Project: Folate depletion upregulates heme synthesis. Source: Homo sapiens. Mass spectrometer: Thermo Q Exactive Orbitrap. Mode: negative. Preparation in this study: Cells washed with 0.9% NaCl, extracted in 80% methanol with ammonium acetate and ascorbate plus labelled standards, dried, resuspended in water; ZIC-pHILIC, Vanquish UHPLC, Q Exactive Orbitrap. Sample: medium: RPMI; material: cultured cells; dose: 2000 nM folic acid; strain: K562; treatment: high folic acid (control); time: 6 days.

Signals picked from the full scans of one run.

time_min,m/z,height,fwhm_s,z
9.69,214.036,2.9e5,19,-
9.69,371.073,1.8e5,12,-
9.69,231.051,1.7e5,17,-
9.69,331.046,1.7e5,12,-
9.69,383.084,1.7e5,9,-
9.69,704.202,1.4e5,9,-
9.69,270.025,1.4e5,13,-
9.69,287.101,1.3e5,12,-
9.69,236.030,1.0e5,14,-
9.69,387.057,1.0e5,15,-
9.69,307.985,9.6e4,6,-
9.69,672.210,9.3e4,11,-
9.69,374.072,9.0e4,15,-
9.71,468.129,9.0e4,14,-
9.72,397.115,8.6e5,9,1
9.72,147.043,7.4e5,13,-
9.72,168.043,5.8e5,17,-
9.72,132.030,4.3e5,9,-
9.72,173.009,4.2e5,26,-
9.72,695.247,3.9e5,9,1
9.72,659.232,2.7e5,9,1
9.72,427.125,2.5e5,11,1
9.72,343.076,1.9e5,11,-
9.72,580.181,9.8e4,6,-
9.72,200.069,9.8e4,13,-
9.72,353.063,8.6e4,14,-
9.72,293.099,8.5e4,6,-
9.74,351.094,4.1e5,13,1
9.74,512.178,8.7e4,6,-
9.76,174.034,7.9e5,11,-
9.76,112.040,6.9e5,13,-
9.76,175.038,6.0e5,11,-
9.76,95.962,5.2e5,15,-
9.76,192.051,4.7e5,15,-
9.76,145.998,3.0e5,13,-
9.76,173.979,2.3e5,11,-
9.76,548.190,2.2e5,10,1
9.76,146.026,1.7e5,9,-
9.76,123.993,1.6e5,15,-
9.76,201.052,1.6e5,19,-
9.76,365.125,1.3e5,11,1
9.76,300.036,1.2e5,14,-
9.76,218.035,1.2e5,13,-
9.76,307.114,1.1e5,6,-
9.79,226.048,3.0e5,14,-
9.79,174.103,1.6e5,9,-
9.79,167.035,1.6e5,19,-
9.81,300.049,3.0e5,12,1
9.83,343.091,2.2e5,13,-
9.83,280.056,1.7e5,4,-
9.83,386.073,1.6e5,13,-
9.83,256.046,1.1e5,17,-
9.83,454.571,9.1e4,14,-
9.83,313.067,8.7e4,15,-
9.86,201.040,6.0e5,13,-
9.86,315.096,4.7e5,9,1
9.86,301.065,3.7e5,9,-
9.86,215.020,3.7e5,32,-
9.86,320.062,3.6e5,25,-
9.86,273.025,3.1e5,17,1
9.86,121.041,1.5e5,34,-
9.86,145.014,1.2e5,11,-
9.86,351.057,1.1e5,16,-
9.86,254.030,9.5e4,13,-
9.88,337.077,1.5e5,14,-
9.90,287.049,9.2e5,9,1
9.90,364.052,8.2e5,14,1
9.90,182.964,6.6e5,251,-
9.90,181.014,5.8e5,21,1
9.90,137.041,4.3e5,11,-
9.90,223.025,2.9e5,34,-
9.90,367.052,2.5e5,10,-
9.90,133.027,2.1e5,11,-
9.90,249.025,1.9e5,11,-
9.90,189.004,1.6e5,13,-
9.90,343.048,1.3e5,10,-
9.90,184.025,1.3e5,39,-
9.90,278.068,1.3e5,16,-
9.90,220.179,9.7e4,9,-
9.90,123.902,8.8e4,17,-
9.90,319.031,8.8e4,7,-
9.90,205.960,8.7e4,11,-
9.90,320.987,8.7e4,6,-
9.90,152.035,8.5e4,28,-
9.94,267.014,7.9e5,52,1
9.94,322.078,6.0e5,10,1
9.94,361.041,6.0e5,13,1
9.94,306.047,5.1e5,14,-
9.94,211.025,4.6e5,15,-
9.94,304.045,4.3e5,6,-
9.94,217.035,4.2e5,15,-
9.94,206.067,3.5e5,15,-
9.94,196.025,2.4e5,21,-
9.94,309.046,2.3e5,12,1
9.94,293.051,2.3e5,48,-
9.94,275.041,2.2e5,29,-
9.94,187.988,2.2e5,11,-
9.94,198.041,2.1e5,19,-
9.94,244.046,2.0e5,16,-
9.94,198.012,2.0e5,19,-
